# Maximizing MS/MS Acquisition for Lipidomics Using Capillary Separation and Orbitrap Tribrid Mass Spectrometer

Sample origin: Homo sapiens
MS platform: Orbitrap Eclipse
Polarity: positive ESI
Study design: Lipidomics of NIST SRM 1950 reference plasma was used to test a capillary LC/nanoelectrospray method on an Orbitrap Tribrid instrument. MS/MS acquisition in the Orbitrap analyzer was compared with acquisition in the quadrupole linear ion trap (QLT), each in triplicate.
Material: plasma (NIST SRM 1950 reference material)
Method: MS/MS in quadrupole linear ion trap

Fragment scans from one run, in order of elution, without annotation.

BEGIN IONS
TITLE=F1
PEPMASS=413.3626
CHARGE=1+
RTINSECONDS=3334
54.9121 4
56.9110 16
71.0791 28
85.0460 16
87.0831 8
94.9300 6
97.1090 8
100.9910 8
102.0240 35
111.0170 23
115.0130 6
123.0100 5
129.0480 13
133.1741 9
136.9680 5
146.9490 5
151.0551 5
164.9060 5
177.1790 6
231.1461 6
243.0281 5
249.0710 15
267.1050 5
295.1041 12
301.1880 11
312.3100 5
339.1051 5
348.3990 5
353.2990 7
356.0451 6
357.1951 13
357.7470 100
358.8900 5
371.2851 15
372.0740 5
386.0750 12
END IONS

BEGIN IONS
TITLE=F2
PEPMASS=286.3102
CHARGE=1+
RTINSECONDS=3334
56.9670 100
66.9161 8
69.0000 11
71.0520 21
85.0700 22
86.0530 8
87.9610 10
91.0800 8
95.1101 12
97.0441 18
98.9760 20
100.0880 11
111.0920 23
121.1571 9
125.0950 18
127.1310 7
134.0760 8
134.9021 8
138.9611 8
141.8871 10
142.9291 8
144.0980 8
145.1161 12
167.0320 10
181.0551 12
198.2140 9
204.1460 7
209.2121 10
226.0920 20
241.0800 19
244.0381 23
268.1550 16
269.0731 7
269.7990 9
270.1240 13
272.0261 12
END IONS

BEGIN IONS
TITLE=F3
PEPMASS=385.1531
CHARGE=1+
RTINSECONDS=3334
68.9571 4
72.9761 20
74.0401 5
74.9240 5
90.9640 20
93.0810 5
99.1001 4
149.0800 23
149.9210 7
150.9730 8
167.0100 20
169.0820 6
208.9850 4
221.1090 25
221.9601 10
223.0500 34
224.9691 48
226.0901 26
227.0110 100
228.0031 5
229.0150 10
239.0660 32
240.1290 16
241.1220 38
281.0641 7
283.0120 5
296.1001 4
297.0540 7
298.0200 9
299.0820 28
300.9641 13
301.2761 8
313.1611 5
327.1590 5
358.9300 28
369.0280 6
END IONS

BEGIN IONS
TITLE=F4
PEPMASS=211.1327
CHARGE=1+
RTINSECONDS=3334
54.9781 34
57.0100 54
69.0460 29
70.9121 31
78.9871 12
81.0520 35
83.0610 40
85.0491 13
91.0480 40
95.0650 81
97.1130 18
98.9990 22
105.0440 100
109.0700 67
113.0520 13
119.0090 12
123.0981 46
127.1410 23
132.9620 19
137.1580 26
139.0650 9
139.9590 9
141.0270 19
147.0690 23
149.0500 35
151.0000 24
151.9261 10
155.1400 61
165.0501 32
166.1601 9
169.0150 34
175.1850 16
183.0510 35
193.0151 36
195.1301 9
196.2390 14
END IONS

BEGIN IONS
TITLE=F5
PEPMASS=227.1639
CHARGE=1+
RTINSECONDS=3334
54.9320 100
56.9620 4
69.0130 6
70.9720 3
72.9601 14
83.0201 47
95.0990 4
98.9980 3
100.1091 10
105.1051 2
107.0900 4
109.1340 2
121.1360 3
138.9930 2
171.0790 3
209.1020 5
END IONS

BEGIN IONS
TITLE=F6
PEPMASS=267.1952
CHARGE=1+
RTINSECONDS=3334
55.0370 62
57.0130 100
57.9771 46
58.9460 44
69.0180 31
72.0020 15
73.0220 16
81.0410 15
82.9010 28
84.9641 19
86.0370 21
90.9310 16
93.0760 15
94.8650 17
96.0320 16
97.1060 43
98.0030 35
105.0061 29
109.0751 41
121.0410 35
121.9490 15
124.0000 29
138.0011 22
147.9250 14
149.0270 14
149.8760 22
152.1240 37
153.0120 25
153.9131 22
166.0831 25
180.1970 20
208.0400 32
209.0261 22
226.1321 25
240.1561 38
250.1931 72
END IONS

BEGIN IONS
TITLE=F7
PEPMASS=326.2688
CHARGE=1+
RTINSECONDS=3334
44.9690 4
56.9641 25
61.9700 3
67.0561 3
68.9811 6
71.0031 16
74.0130 4
80.9150 3
85.1000 8
87.0470 3
88.0531 18
88.9690 10
97.0500 3
100.9611 5
103.0870 4
116.9890 11
121.0250 17
123.0641 3
136.9771 3
140.1561 4
147.0811 4
163.9681 4
165.0420 3
175.1861 3
181.1471 3
183.1890 15
189.1321 2
207.0380 4
212.1160 3
242.0070 100
252.9680 3
266.1610 7
282.0531 3
283.9730 15
291.2650 3
308.2210 3
END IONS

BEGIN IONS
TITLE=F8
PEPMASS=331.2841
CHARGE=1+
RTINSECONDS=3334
54.9260 6
56.9410 37
69.0661 9
71.0931 37
72.9310 5
85.0820 11
90.9170 19
92.1130 9
95.0810 27
96.9231 10
99.0031 100
108.0570 11
109.1170 18
111.0991 15
113.0181 5
121.0890 10
135.0220 7
149.0350 15
150.0150 9
160.9961 6
169.9941 8
174.9130 6
176.9511 10
203.1570 8
204.9950 6
209.1510 6
215.1940 5
228.8520 9
229.2100 8
240.1210 4
242.2600 7
253.0101 8
257.3231 14
270.9980 13
273.1270 7
313.2700 46
END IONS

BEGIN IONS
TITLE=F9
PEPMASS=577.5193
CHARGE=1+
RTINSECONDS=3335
67.0150 7
69.0360 6
71.0680 5
79.0471 2
81.0120 12
84.9780 6
92.9930 2
95.0660 16
101.9570 1
107.0060 2
109.0861 9
111.0870 6
121.1041 8
123.1470 5
125.1450 2
135.0860 6
139.0040 3
149.0880 5
151.0270 1
153.0021 1
163.1811 1
166.8131 1
175.1230 1
202.2211 1
239.1580 6
247.0960 3
265.2260 9
401.9850 4
406.0040 2
429.9380 2
478.7021 2
493.5310 2
517.4810 1
521.8461 1
535.5000 1
577.5200 100
END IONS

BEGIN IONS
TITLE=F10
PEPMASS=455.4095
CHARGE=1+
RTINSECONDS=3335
83.0971 14
95.0581 19
96.9970 9
101.9920 18
109.0961 15
111.0790 24
117.0791 11
125.0830 23
148.8081 9
153.9001 10
159.0790 13
167.1150 21
175.1150 9
177.1210 16
185.2131 22
191.2230 10
199.0641 9
212.2231 15
213.0601 12
224.1880 9
231.2150 100
247.2851 8
318.1080 9
350.1180 9
353.1760 11
355.2090 11
355.6890 13
358.0850 60
372.0150 27
385.8690 35
386.3070 12
395.3600 9
419.3340 21
436.9870 15
437.3650 40
438.2881 11
END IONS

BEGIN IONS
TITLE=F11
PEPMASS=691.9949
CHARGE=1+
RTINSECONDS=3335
353.7650 13
354.1681 9
369.9271 6
381.0410 7
381.7830 20
382.9770 8
396.1230 7
396.7691 6
397.4320 15
397.9260 7
412.7271 8
423.0070 10
423.8020 39
424.7990 10
437.7370 10
438.0490 6
439.9010 8
465.7840 38
466.4120 6
466.8290 17
470.4160 9
481.1340 18
481.7661 8
497.9940 7
507.9290 43
522.7470 27
523.1730 11
525.8840 17
550.0540 100
551.0751 14
554.8361 19
555.1990 6
567.9970 7
570.2881 7
582.0060 27
631.9240 26
END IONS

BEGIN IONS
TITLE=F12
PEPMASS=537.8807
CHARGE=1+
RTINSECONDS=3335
148.9860 6
151.0680 3
166.9880 10
169.0010 3
223.1100 7
281.0240 8
281.9770 3
282.9800 7
299.0201 35
299.9690 14
301.0850 35
301.7390 2
346.9810 2
347.3870 3
355.6740 18
356.1171 9
361.0791 5
383.7810 54
398.7111 3
410.4570 4
411.0180 10
411.7990 100
415.0461 7
416.0731 3
416.9690 21
421.7610 2
425.7670 12
453.8080 25
454.2610 5
478.0550 8
481.7910 5
495.5041 6
495.9230 40
505.1350 6
521.3220 3
END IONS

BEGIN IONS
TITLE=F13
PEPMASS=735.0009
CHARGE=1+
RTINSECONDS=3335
183.8770 18
284.0620 13
355.2120 12
355.6590 14
357.8700 14
382.6671 34
383.0960 21
397.9120 17
400.6771 17
424.8870 45
427.6990 23
442.7490 11
466.7451 35
467.1320 11
469.8451 19
481.8530 21
484.9400 14
493.9420 12
508.8530 50
512.2690 20
512.7820 17
523.5230 12
525.7260 17
535.7740 15
538.0300 21
543.8160 17
551.0020 100
578.5950 11
583.0150 40
608.8590 19
614.9110 11
617.7710 41
656.8550 61
657.2730 19
675.2400 15
717.5381 17
END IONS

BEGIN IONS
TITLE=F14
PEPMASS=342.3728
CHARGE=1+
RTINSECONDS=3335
54.8950 17
57.0200 100
58.0880 6
69.0670 21
71.0080 27
72.0610 5
73.0060 21
74.0770 22
81.0680 5
83.0660 14
85.9171 8
95.0720 12
97.0081 15
98.9760 80
99.9860 31
111.0450 17
114.1010 5
114.9830 5
120.0670 9
123.1640 8
161.1581 5
163.0080 6
164.9190 5
193.1001 9
193.9700 7
195.0260 6
200.0140 6
211.8251 8
217.9951 7
223.0590 8
226.1310 11
245.9990 13
271.2370 5
281.9090 7
282.9370 6
325.9970 9
END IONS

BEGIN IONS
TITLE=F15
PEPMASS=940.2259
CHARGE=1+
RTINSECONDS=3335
356.3871 19
356.8270 26
400.8801 30
412.9200 76
413.4041 18
426.7780 27
454.8141 36
456.5370 21
468.9270 18
469.9071 79
470.3840 21
484.8680 19
496.7800 44
510.7830 25
511.6870 100
525.9291 54
526.7490 21
527.7210 18
529.9360 22
537.8380 19
538.9691 85
541.9781 22
543.5900 22
554.8091 40
560.7770 29
618.5541 27
619.8590 31
620.4330 25
620.9070 71
621.3580 30
634.1451 18
703.3740 29
718.1990 25
740.2181 23
760.2850 17
849.4290 23
END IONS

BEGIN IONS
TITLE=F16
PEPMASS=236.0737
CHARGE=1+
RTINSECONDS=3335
42.9210 5
55.9980 6
57.0510 46
57.9571 12
74.0470 3
95.0001 48
96.1271 2
97.0371 3
100.9850 3
102.0851 14
104.0010 10
105.0820 9
107.0080 4
109.1010 3
115.0501 5
120.9980 3
123.0141 5
133.0911 6
134.1500 3
134.9860 9
140.8660 50
148.0040 3
157.1300 2
159.0321 5
161.9280 3
163.1110 2
166.0280 3
176.0780 6
179.1140 15
180.0381 63
193.8960 9
208.2091 3
218.1100 9
219.0060 100
220.0191 3
221.0461 3
END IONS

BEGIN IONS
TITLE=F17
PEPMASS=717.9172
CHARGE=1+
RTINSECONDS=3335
183.9961 19
356.6830 30
384.6810 27
386.8661 35
399.6931 19
401.0001 17
401.8000 18
402.8060 14
426.8311 14
427.8720 19
428.7910 77
442.7440 26
443.7260 14
470.9001 64
479.9180 15
483.9310 14
484.8700 15
486.0910 19
495.8311 24
498.8200 14
509.8700 18
510.7430 15
512.8730 100
516.7950 46
517.7820 19
523.8430 61
538.6841 27
544.9580 27
551.8580 14
565.9550 40
566.8040 27
580.9390 45
581.3690 16
593.9070 21
607.9631 40
658.0850 13
END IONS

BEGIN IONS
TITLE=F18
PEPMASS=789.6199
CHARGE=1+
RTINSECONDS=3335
86.0600 2
124.9870 2
184.0670 100
185.0531 15
186.0490 5
END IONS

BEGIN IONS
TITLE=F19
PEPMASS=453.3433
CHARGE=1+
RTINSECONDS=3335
56.9631 2
70.0740 2
70.9300 3
82.8871 2
94.9870 4
96.9650 2
100.0930 7
102.1171 2
105.0710 2
123.1361 2
140.9891 2
159.0740 2
177.1181 2
182.1210 3
201.9301 2
209.0851 6
210.1850 10
211.1621 1
226.1330 6
239.1910 2
306.7920 2
323.0171 2
326.1190 2
333.1431 2
335.7060 2
336.0941 8
343.2941 5
360.9570 2
361.3480 1
405.9081 2
411.2460 2
417.3191 9
425.1660 1
435.3580 36
436.3470 1
453.3430 100
END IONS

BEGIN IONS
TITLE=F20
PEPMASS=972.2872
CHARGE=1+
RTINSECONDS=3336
80.9880 15
227.2590 18
356.3100 28
356.8250 84
371.0900 17
384.8630 33
426.8651 100
450.2380 14
468.8550 65
479.9541 28
485.9611 15
499.8190 29
510.8630 20
511.3160 20
513.6040 20
515.8230 17
526.7770 16
527.9850 25
538.7400 16
539.7290 15
578.9601 15
587.9130 16
590.1200 23
615.0280 17
654.0891 18
670.1070 16
684.3260 16
696.0260 46
698.1260 27
702.0660 24
714.1100 51
741.9321 18
754.3180 14
756.1100 22
802.4261 17
827.2780 16
END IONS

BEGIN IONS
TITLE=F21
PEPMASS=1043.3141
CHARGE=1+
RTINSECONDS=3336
264.1141 5
342.0750 5
356.6820 32
371.1410 6
383.8830 10
384.7610 25
385.3150 8
398.7501 21
399.7321 8
426.7461 29
467.7580 5
468.9030 43
474.6900 9
483.8510 35
484.8130 7
507.0860 6
510.8551 43
518.4741 8
520.8910 5
522.7541 8
524.8911 12
525.6920 10
525.9970 46
546.8090 9
551.6980 6
552.9680 100
566.8851 5
584.8260 16
590.9950 9
619.0020 5
632.9300 5
634.5651 6
698.0390 7
698.9301 14
846.9780 6
871.3550 7
END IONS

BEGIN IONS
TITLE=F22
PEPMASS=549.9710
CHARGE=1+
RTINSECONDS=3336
72.9680 3
149.0350 3
151.0290 2
167.0111 4
221.1050 19
222.0341 5
222.9390 12
225.1560 16
225.9750 4
226.8880 6
227.2551 3
239.0141 23
239.9720 9
240.9000 7
241.2030 8
285.0651 2
295.0331 5
296.0861 3
297.1151 9
299.0100 10
299.9951 2
300.9820 6
354.9830 5
355.7201 35
356.9160 4
369.1041 4
370.1480 2
371.1060 11
382.7080 12
383.6870 100
397.7680 3
424.9720 2
425.8541 76
466.8841 2
467.8840 45
509.8810 23
END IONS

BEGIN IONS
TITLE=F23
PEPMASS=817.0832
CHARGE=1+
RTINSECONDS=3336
184.1210 100
299.0391 9
354.9420 7
355.7241 8
372.0051 9
383.7520 28
385.2391 7
398.6660 14
399.2540 10
424.7080 9
438.9580 9
441.7610 10
466.9160 7
467.8920 13
483.1021 7
494.6850 11
498.1481 12
508.9120 14
509.9881 31
520.8270 7
522.6060 13
524.9760 16
525.9600 11
526.4490 9
535.0600 8
537.1950 14
551.8691 33
567.8630 15
583.9790 8
597.0130 9
612.9480 10
620.8220 21
713.0710 8
756.9790 10
780.9620 8
799.4460 7
END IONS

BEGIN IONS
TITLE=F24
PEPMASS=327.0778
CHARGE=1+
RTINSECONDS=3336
57.0360 3
72.8860 5
74.0620 2
85.0780 3
90.0081 3
91.0111 4
95.0080 3
95.9661 3
97.0160 2
99.0581 14
111.0430 3
221.0930 68
225.0181 32
226.9551 5
233.1450 2
234.0910 5
239.0580 100
243.8101 3
252.1030 4
END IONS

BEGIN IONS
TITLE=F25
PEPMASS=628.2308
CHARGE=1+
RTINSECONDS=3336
73.0770 15
85.9950 10
89.0950 12
95.1270 12
148.9621 23
151.0170 17
221.0820 12
222.0261 15
223.0640 60
224.1720 16
224.9860 38
226.8540 21
227.2380 13
227.9440 12
229.0181 24
239.0331 11
240.1401 20
240.9861 46
285.0350 40
291.1940 14
297.0851 44
297.8110 10
299.0150 42
341.3700 11
353.6711 32
354.9750 100
356.9411 19
359.1871 11
370.9550 36
373.0770 12
395.8180 21
437.8190 11
523.5421 10
559.3481 14
568.0801 18
585.9190 12
END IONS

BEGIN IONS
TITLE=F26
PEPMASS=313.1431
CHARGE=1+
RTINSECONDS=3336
54.9471 26
56.9611 28
67.0600 6
68.9671 14
70.9850 18
73.0430 5
81.0920 27
85.0520 6
91.0840 61
92.0441 36
93.1100 17
95.0800 11
97.1060 18
105.0000 6
109.1061 8
111.1510 11
117.0520 5
121.1040 47
129.0270 6
132.9930 6
139.1391 100
147.0290 5
149.0280 58
150.0100 14
150.9981 10
159.1170 13
167.0920 5
185.0611 25
203.0550 66
225.0220 19
226.1100 26
227.1060 17
241.1280 5
243.1971 5
255.0190 6
297.1441 5
END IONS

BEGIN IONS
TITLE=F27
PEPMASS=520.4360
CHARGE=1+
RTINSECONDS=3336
58.9991 2
72.9510 3
88.0730 3
89.1271 4
91.0400 2
102.1011 59
104.0520 73
132.9721 5
149.1421 2
159.0540 12
160.1311 4
161.1380 2
167.0920 4
184.0571 100
184.9571 2
264.1281 8
265.0981 5
284.8950 4
298.8750 7
300.1190 6
313.1641 2
337.1681 2
345.7270 2
373.6880 2
383.2160 9
397.8881 4
445.1871 3
461.2710 3
479.4040 2
501.8990 2
502.3980 16
503.5390 3
END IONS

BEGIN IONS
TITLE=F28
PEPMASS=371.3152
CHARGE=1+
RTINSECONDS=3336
57.0190 10
60.0200 9
73.0301 80
74.0850 15
75.0450 21
91.0350 100
92.9840 19
96.9900 24
101.1050 19
101.8551 11
109.0350 9
110.9240 35
111.9951 9
129.0470 24
130.0531 11
147.0170 14
148.8890 26
151.0790 17
167.0520 10
168.9300 12
266.9330 12
270.8761 14
278.2711 14
284.9410 61
285.7490 9
286.1110 16
286.8660 57
287.1801 60
300.8560 11
302.9850 18
313.0910 10
331.1810 9
337.4090 9
355.1470 22
357.0840 51
360.0930 28
END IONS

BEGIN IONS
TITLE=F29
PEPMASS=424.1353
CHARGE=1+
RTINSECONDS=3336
57.0081 4
89.0741 6
96.9930 3
99.1340 86
100.1400 3
101.9611 3
108.9930 3
114.9771 5
123.1000 3
133.0711 4
135.0421 3
201.8420 2
203.0441 3
203.9990 3
223.2401 4
237.0341 5
265.8841 3
278.9261 4
301.1450 5
351.9930 7
353.7690 100
355.4340 4
355.7711 7
357.3330 5
364.2490 6
368.2860 5
378.4041 4
380.7961 3
381.4290 2
381.7470 9
382.1281 3
385.3160 4
389.2540 5
395.7550 4
406.3400 7
407.3620 6
END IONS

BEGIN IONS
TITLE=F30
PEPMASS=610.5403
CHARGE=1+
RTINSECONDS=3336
72.9390 17
90.9650 17
122.9891 3
148.9231 4
167.0151 6
221.0780 24
239.1170 9
257.2630 4
268.8660 7
283.2070 3
285.0271 21
295.2080 3
299.0180 25
311.1490 11
313.3280 12
332.1541 4
337.2120 5
337.9380 3
339.0440 4
339.3920 4
344.1230 3
355.0731 100
384.7220 8
385.2040 4
415.1550 5
418.8880 6
426.4561 4
426.8730 4
440.9960 3
441.5021 3
475.4030 3
483.7740 3
489.1320 4
510.7921 6
575.5381 15
592.6800 8
END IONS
